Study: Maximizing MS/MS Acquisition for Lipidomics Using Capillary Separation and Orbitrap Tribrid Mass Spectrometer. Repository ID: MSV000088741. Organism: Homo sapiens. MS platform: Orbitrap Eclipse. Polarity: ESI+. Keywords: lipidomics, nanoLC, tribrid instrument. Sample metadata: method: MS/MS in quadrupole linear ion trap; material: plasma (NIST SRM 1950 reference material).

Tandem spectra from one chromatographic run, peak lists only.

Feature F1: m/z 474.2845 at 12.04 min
strong (>30%): 59.9901 119.1391
medium (5-30%): 120.0360 133.0810 135.0800 416.1960
weak (<5%): 61.0070 123.0331 171.9930

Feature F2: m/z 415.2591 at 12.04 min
strong (>30%): 118.8490 133.1671 135.0771
medium (5-30%): 118.1430
weak (<5%): 129.1360

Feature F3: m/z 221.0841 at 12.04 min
strong (>30%): 149.0121
medium (5-30%): 73.0180 91.0580 177.0310 209.0350
weak (<5%): 75.0741 93.1260 121.0310

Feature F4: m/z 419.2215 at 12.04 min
strong (>30%): 71.0291 85.0561 119.1121 120.0910 121.1160 149.0081 419.2200
medium (5-30%): 122.0670
weak (<5%): 135.0861 401.0511

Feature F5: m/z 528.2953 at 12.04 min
strong (>30%): 114.0711
medium (5-30%): 119.1161 135.0101
weak (<5%): 133.0440

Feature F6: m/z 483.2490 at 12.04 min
strong (>30%): 68.9940 119.0601 123.1310
medium (5-30%): 80.9990 84.0090 95.0040 102.0291 121.0981 135.0770 184.1221 193.2121 202.1390 214.8201 216.0970 284.0041 285.0340 317.6761 334.7740 412.3700 423.0930 465.1270
weak (<5%): 59.0541 82.9531 143.1161 165.9941 234.1380 409.2960 441.1750

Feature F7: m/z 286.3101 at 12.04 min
strong (>30%): 201.0760
medium (5-30%): 112.0360 134.9890
weak (<5%): 171.0170

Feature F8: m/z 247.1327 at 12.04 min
strong (>30%): 56.9990 81.0140 95.1210 107.0020 109.0910 118.9910 133.0950 149.0550 162.9410 187.1620 219.2310 229.1011
medium (5-30%): 54.9541 58.9231 69.0390 105.0080 111.0540 121.1330 123.1050 135.0580 147.0281 159.0331 160.9840 164.9631 173.0901 189.1401 191.0441 201.1671

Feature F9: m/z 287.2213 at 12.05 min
strong (>30%): 201.1430 202.0791
medium (5-30%): 54.9080 57.0100 62.9540 69.0610 81.1110 83.0530 95.1200 99.0111 109.1350 111.0250 111.9940 119.1510 121.1190 135.0771 136.0750 143.0120 145.1190 161.9341 171.9250 173.0130 185.0411 213.2051 227.1790 241.0960 245.0141 269.2230

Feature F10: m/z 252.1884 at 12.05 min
strong (>30%): 56.9120 58.9320 149.0670 149.9060 196.0610 233.9330 235.0320
medium (5-30%): 59.9201 67.9060 81.0020 82.0711 83.0710 95.0911 96.0310 98.8981 101.0260 114.0600 121.1501 132.9310 134.1121 140.1161 146.9530 152.1030 153.8980 170.0181 208.1990 209.9250 224.0901

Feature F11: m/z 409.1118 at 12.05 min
strong (>30%): 228.9610 271.0630
medium (5-30%): 68.9990 102.0941 109.0911 110.1091 110.9371 121.1190 122.9990 133.0990 135.0370 147.1670 165.0060 177.0970 181.0500 195.0600 202.1210 203.1030 237.2751 245.0130 307.3040 313.1501 335.1080 349.1020 373.3180 377.1920 381.0670 391.3150

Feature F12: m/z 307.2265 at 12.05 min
strong (>30%): 58.9640 121.0701 289.1190
medium (5-30%): 57.0061 68.9230 81.0151 82.9420 95.1050 99.0841 105.1051 107.0670 109.0810 111.0320 123.0650 133.0251 135.1261 136.9801 149.1160 159.2040 163.0530 201.1721 212.8260 213.1330 229.0320 243.2840 261.1410 270.9130 271.3210

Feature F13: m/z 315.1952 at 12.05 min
strong (>30%): 57.0171 70.9880 81.0530 91.0700 92.0210 97.0260 121.1120 139.0220 149.1060 187.1070 203.0871 226.0880
medium (5-30%): 69.0390 81.9850 93.1100 95.1250 102.1180 104.9900 109.0350 111.0930 123.0720 133.0030 150.0100 151.0871 224.9550 227.0571 269.0121 297.1810

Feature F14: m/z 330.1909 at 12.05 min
strong (>30%): 91.0370 99.0031 123.0831 148.9790
medium (5-30%): 56.9461 69.0751 81.0711 85.0830 95.0020 97.0791 102.0370 115.0190 137.0410 153.1211 165.0911 193.0430 202.1831 223.0431 225.0960 226.9400 239.0420 241.1100 249.0270 267.2500 277.1180 283.7790 295.2031 312.1521

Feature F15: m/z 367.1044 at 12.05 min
strong (>30%): 203.0231
medium (5-30%): 56.9440 58.9570 69.0010 84.9960 95.1100 97.0990 107.0500 119.1160 123.1001 133.0620 135.0920 145.0590 152.9961 164.8500 165.1821 166.0380 202.2470 263.0770 268.8710 271.0751 279.1141 285.1831 293.2801 307.0961 324.7220 339.0880 349.1270

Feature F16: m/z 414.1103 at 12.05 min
strong (>30%): 119.1450 120.0071 133.0130 134.0370 161.0810 321.3340 339.3430
medium (5-30%): 71.0030 95.0660 102.0970 107.0621 129.1650 135.0050 157.9831 189.0371 201.0111 227.1501 243.2081 257.0840 285.1360 297.3430 332.1891 336.0141 355.2821 361.1410 385.6780 386.0090 397.2131

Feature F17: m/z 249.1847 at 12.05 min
strong (>30%): 56.9091 78.9881 81.0021 101.0451 145.0601 232.2340
medium (5-30%): 83.0030 84.0210 87.0270 98.8620 114.9150 123.1120 127.0441 132.9700 150.1080 158.9140 160.0700 161.0470 161.9880 165.9101 180.2281 192.0611 194.0281 201.8880 204.0890 214.0650 221.9691 231.8640

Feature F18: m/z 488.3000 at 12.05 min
strong (>30%): 119.0800
medium (5-30%): 75.0810 120.0861 135.0741 136.0770
weak (<5%): 415.2360 416.1690

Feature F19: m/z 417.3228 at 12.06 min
strong (>30%): 120.0400
medium (5-30%): 121.0201

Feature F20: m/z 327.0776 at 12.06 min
strong (>30%): 99.0870 221.0820 225.0040 239.0741
medium (5-30%): 56.9450 73.0790 81.0160 84.0440 84.9520 91.0570 95.0330 102.0481 123.0480 139.0170 143.0910 153.8850 174.9970 184.0460 195.9400 197.0161 202.1510 227.1801 228.0060 237.9961 246.1110 310.1050
weak (<5%): 208.8440 233.7450

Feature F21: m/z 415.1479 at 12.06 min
strong (>30%): 118.9140
medium (5-30%): 133.1170

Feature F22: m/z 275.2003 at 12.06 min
strong (>30%): 104.9280 197.0320 257.1290
medium (5-30%): 56.9140 68.8920 70.9760 82.9940 94.9961 106.0371 107.1001 109.1220 121.0000 122.9691 135.1281 147.0170 149.1101 160.9580 163.0940 171.0150 173.0431 187.0610 189.1901 199.1311 201.1850 215.0490 217.0200 219.2611 233.0561

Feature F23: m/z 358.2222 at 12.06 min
strong (>30%): 98.9800 191.1501
medium (5-30%): 54.9320 161.0500 269.0691
weak (<5%): 225.1301

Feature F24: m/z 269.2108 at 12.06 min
strong (>30%): 99.0561
medium (5-30%): 54.9171 56.9051 81.0280 83.0640 109.0671
weak (<5%): 69.0780 123.0790

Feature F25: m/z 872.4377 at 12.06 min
strong (>30%): 118.9920
medium (5-30%): 134.9450 228.2211 345.9870 415.3860 437.1081 439.2621 440.2581 441.2321 456.4140 730.4620 807.1370 808.3780
weak (<5%): 440.6510 533.3270 546.1200 588.1650 590.9850 778.9430

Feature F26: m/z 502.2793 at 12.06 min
strong (>30%): 88.0561 90.0321 119.0590
medium (5-30%): 71.9481 74.0750 89.0450 120.0730 135.0540
weak (<5%): 121.0620 123.0980 148.9390 233.1011 300.1650

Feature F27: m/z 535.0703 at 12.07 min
strong (>30%): 122.1060 299.0370 415.0610
medium (5-30%): 91.0340 104.0030 149.0160 167.0540 221.0520 223.0240 239.1350 281.1350 344.8850 358.9580 503.0890

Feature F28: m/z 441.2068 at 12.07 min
strong (>30%): 119.0790 221.0460 239.0560
medium (5-30%): 72.9600 74.0721 90.9960 120.0251 123.0481 133.0940 149.0550 167.1310 285.0211 299.0291 355.0060 425.1190
weak (<5%): 95.0380 146.9671 164.9420 281.3011 343.2721

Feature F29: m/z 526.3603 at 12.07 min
strong (>30%): 101.0310 102.1180 112.0480 123.0950 184.1960 189.1760 202.0570 347.1660 375.7780 476.3110
medium (5-30%): 82.9870 88.9830 100.0711 119.0431 133.0180 145.0160 165.1770 183.1770 183.8930 246.9781 284.7710 285.2141 356.2030 376.2260 384.3410 402.0421 455.0070 508.2440

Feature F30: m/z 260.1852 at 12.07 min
strong (>30%): 54.9661 111.9380 112.9970
medium (5-30%): 56.9640 57.9790 69.1000 81.0531 87.9810 95.0220 97.0150 99.0520 101.9670 109.0680 110.9641 123.0010 133.1780 133.9791 142.8851 146.9921 173.9711 185.0780 196.8180 200.1881 202.0791 204.0431 215.8260 217.8851 236.8211
